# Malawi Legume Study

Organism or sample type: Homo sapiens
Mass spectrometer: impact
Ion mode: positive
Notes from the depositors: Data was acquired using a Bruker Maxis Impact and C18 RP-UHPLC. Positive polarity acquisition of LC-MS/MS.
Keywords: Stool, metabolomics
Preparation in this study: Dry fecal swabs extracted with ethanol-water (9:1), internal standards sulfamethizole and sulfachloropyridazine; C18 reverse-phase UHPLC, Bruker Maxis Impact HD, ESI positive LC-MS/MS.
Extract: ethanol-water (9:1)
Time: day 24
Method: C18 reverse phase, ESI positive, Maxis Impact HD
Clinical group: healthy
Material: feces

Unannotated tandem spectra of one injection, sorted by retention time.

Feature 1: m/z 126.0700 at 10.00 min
84.055 (119) | 85.038 (87) | 86.061 (83) | 124.090 (179) | 124.131 (143) | 126.067 (1000)

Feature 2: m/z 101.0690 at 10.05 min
83.086 (54) | 101.070 (1000)

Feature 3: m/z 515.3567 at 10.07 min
93.031 (58) | 175.082 (58) | 203.165 (56) | 256.266 (60) | 299.681 (87) | 304.974 (60) | 346.072 (54) | 350.027 (60) | 384.124 (74) | 411.265 (91) | 426.218 (91) | 512.247 (60) | 513.245 (60) | 515.359 (1000)

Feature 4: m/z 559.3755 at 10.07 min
145.083 (74) | 161.133 (80) | 183.066 (66) | 226.116 (68) | 313.125 (66) | 370.216 (77) | 471.303 (80) | 477.075 (71) | 497.367 (68) | 515.316 (66) | 536.388 (83) | 557.373 (174) | 557.506 (174) | 559.380 (1000)

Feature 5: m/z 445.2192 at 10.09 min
125.057 (203) | 139.075 (169) | 153.091 (145) | 177.067 (145) | 182.052 (145) | 183.070 (227) | 319.175 (145) | 341.195 (227) | 376.171 (169) | 399.233 (477) | 400.222 (186) | 442.224 (151) | 443.231 (145) | 443.336 (1000)

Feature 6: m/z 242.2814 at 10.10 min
135.093 (73) | 136.089 (45) | 161.970 (65) | 173.991 (54) | 174.068 (48) | 177.017 (102) | 187.146 (90) | 195.966 (51) | 213.981 (56) | 226.094 (73) | 242.285 (1000)

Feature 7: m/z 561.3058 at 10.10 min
87.044 (131) | 125.026 (64) | 226.957 (62) | 263.168 (55) | 266.123 (53) | 282.212 (52) | 347.845 (60) | 457.270 (82) | 517.326 (62) | 535.321 (66) | 559.378 (1000) | 559.471 (53) | 559.521 (417) | 559.597 (59)

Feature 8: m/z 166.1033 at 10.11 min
124.086 (1000) | 125.070 (100) | 148.087 (90)

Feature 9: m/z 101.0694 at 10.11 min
83.084 (103) | 101.071 (1000)

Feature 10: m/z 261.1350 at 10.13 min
90.974 (57) | 126.025 (109) | 126.058 (44) | 148.003 (43) | 155.059 (34) | 175.030 (43) | 189.091 (34) | 220.167 (32) | 238.825 (28) | 245.157 (57) | 259.097 (50) | 261.131 (1000)

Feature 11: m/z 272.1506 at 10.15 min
158.094 (71) | 169.080 (88) | 184.026 (78) | 189.110 (71) | 203.069 (98) | 214.089 (95) | 217.049 (74) | 230.141 (1000) | 231.125 (243) | 231.142 (230) | 232.108 (74) | 270.278 (128) | 270.322 (78) | 272.151 (933)

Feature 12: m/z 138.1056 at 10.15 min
83.062 (46) | 95.055 (46) | 97.074 (125) | 121.077 (152) | 123.078 (57) | 138.103 (1000)

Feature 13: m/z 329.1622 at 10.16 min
80.005 (381) | 80.026 (397) | 90.974 (1000) | 129.068 (365) | 136.048 (349) | 137.057 (730) | 149.062 (365) | 197.078 (1000) | 207.123 (603) | 229.026 (381) | 255.108 (365) | 270.064 (460) | 327.133 (365) | 327.227 (460)

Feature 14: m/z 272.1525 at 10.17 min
116.023 (95) | 135.004 (76) | 148.087 (162) | 149.075 (73) | 165.115 (107) | 198.106 (86) | 214.139 (104) | 229.103 (76) | 230.139 (728) | 231.113 (131) | 231.139 (260) | 240.003 (101) | 270.285 (330) | 272.152 (1000)

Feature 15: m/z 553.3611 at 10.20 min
120.078 (69) | 135.080 (60) | 195.102 (58) | 200.126 (69) | 207.905 (58) | 255.113 (58) | 476.060 (83) | 483.768 (69) | 516.789 (79) | 540.474 (77) | 550.530 (109) | 550.627 (1000) | 551.471 (73) | 551.632 (296)

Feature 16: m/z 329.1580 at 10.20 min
123.038 (71) | 137.131 (106) | 143.088 (90) | 143.109 (102) | 149.065 (106) | 151.074 (78) | 165.109 (68) | 180.086 (78) | 181.081 (75) | 207.118 (121) | 256.124 (68) | 279.227 (75) | 283.147 (68) | 329.154 (1000)

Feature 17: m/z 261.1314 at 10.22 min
96.036 (59) | 126.027 (45) | 149.061 (104) | 151.112 (65) | 174.130 (48) | 177.107 (70) | 190.101 (65) | 206.116 (51) | 215.071 (87) | 220.136 (56) | 261.130 (1000)

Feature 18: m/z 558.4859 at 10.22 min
90.981 (141) | 101.072 (145) | 111.116 (132) | 191.124 (197) | 234.020 (132) | 237.112 (132) | 363.222 (145) | 405.302 (128) | 515.314 (214) | 555.261 (141) | 555.440 (145) | 555.490 (132) | 556.365 (282) | 558.492 (1000)

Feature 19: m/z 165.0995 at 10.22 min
84.041 (119) | 84.067 (41) | 124.086 (1000) | 125.076 (129) | 125.088 (116) | 148.089 (134)

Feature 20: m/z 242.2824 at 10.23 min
78.886 (55) | 87.978 (41) | 104.010 (80) | 107.969 (129) | 121.082 (90) | 148.085 (37) | 158.095 (39) | 174.914 (60) | 175.921 (33) | 175.957 (76) | 200.089 (49) | 225.109 (39) | 239.040 (47) | 242.284 (1000)

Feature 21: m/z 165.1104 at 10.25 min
84.043 (133) | 124.085 (1000) | 125.084 (99) | 147.089 (53) | 148.091 (78) | 165.110 (476)

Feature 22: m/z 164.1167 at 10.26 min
96.078 (47) | 121.091 (40) | 123.080 (161) | 124.086 (1000) | 125.079 (63) | 148.058 (42) | 148.084 (77) | 164.118 (239)

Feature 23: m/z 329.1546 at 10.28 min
123.113 (38) | 179.107 (41) | 180.140 (41) | 181.083 (50) | 183.065 (43) | 191.009 (104) | 195.972 (49) | 203.029 (43) | 255.121 (110) | 284.161 (67) | 309.255 (41) | 327.147 (58) | 327.183 (83) | 329.157 (1000)

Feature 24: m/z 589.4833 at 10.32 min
213.968 (67) | 235.019 (58) | 294.098 (62) | 315.225 (97) | 319.874 (67) | 362.921 (60) | 426.937 (92) | 427.982 (60) | 490.434 (60) | 566.031 (65) | 587.301 (74) | 587.454 (226) | 587.547 (1000) | 589.477 (203)

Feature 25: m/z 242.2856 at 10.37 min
85.100 (48) | 121.088 (46) | 139.988 (55) | 158.954 (42) | 173.991 (59) | 175.044 (67) | 200.120 (78) | 202.126 (38) | 242.285 (1000)

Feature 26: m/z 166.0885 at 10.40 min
84.062 (41) | 124.086 (1000) | 125.072 (112) | 148.088 (46)

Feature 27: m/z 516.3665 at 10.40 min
83.059 (921) | 90.977 (710) | 233.027 (710) | 251.129 (790) | 304.243 (763) | 323.180 (921) | 362.889 (737) | 390.120 (1000) | 403.243 (842) | 425.203 (816) | 425.876 (763) | 481.236 (737) | 514.324 (790) | 514.396 (710)

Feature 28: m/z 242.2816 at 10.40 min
85.099 (82) | 106.037 (34) | 113.128 (87) | 162.105 (30) | 172.978 (28) | 184.072 (32) | 185.106 (28) | 195.971 (64) | 200.998 (34) | 214.103 (28) | 223.095 (37) | 242.286 (1000)

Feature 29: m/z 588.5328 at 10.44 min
90.972 (110) | 170.967 (58) | 226.952 (104) | 235.961 (68) | 255.928 (52) | 263.956 (54) | 264.277 (81) | 286.132 (48) | 331.937 (58) | 350.174 (77) | 373.012 (50) | 383.130 (48) | 409.285 (50) | 588.530 (1000)

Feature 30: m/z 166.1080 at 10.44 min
124.086 (1000) | 125.070 (68) | 125.091 (48) | 148.085 (49)

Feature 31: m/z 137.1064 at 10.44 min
95.058 (58) | 96.064 (86) | 109.076 (66) | 137.109 (1000)

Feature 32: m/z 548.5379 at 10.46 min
136.045 (276) | 197.075 (236) | 243.925 (244) | 264.270 (1000) | 265.273 (350) | 336.243 (317) | 343.221 (260) | 379.029 (293) | 469.002 (260) | 545.354 (406) | 545.424 (252) | 545.583 (642) | 546.507 (301) | 548.535 (521)

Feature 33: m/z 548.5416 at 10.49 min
158.988 (402) | 165.083 (322) | 221.034 (356) | 229.147 (333) | 236.242 (1000) | 265.276 (540) | 305.137 (322) | 453.882 (391) | 472.369 (333) | 491.261 (345) | 545.276 (368) | 545.365 (425) | 546.404 (345) | 546.499 (333)

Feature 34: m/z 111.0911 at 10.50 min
110.072 (342) | 111.052 (173) | 111.064 (124) | 111.091 (1000)
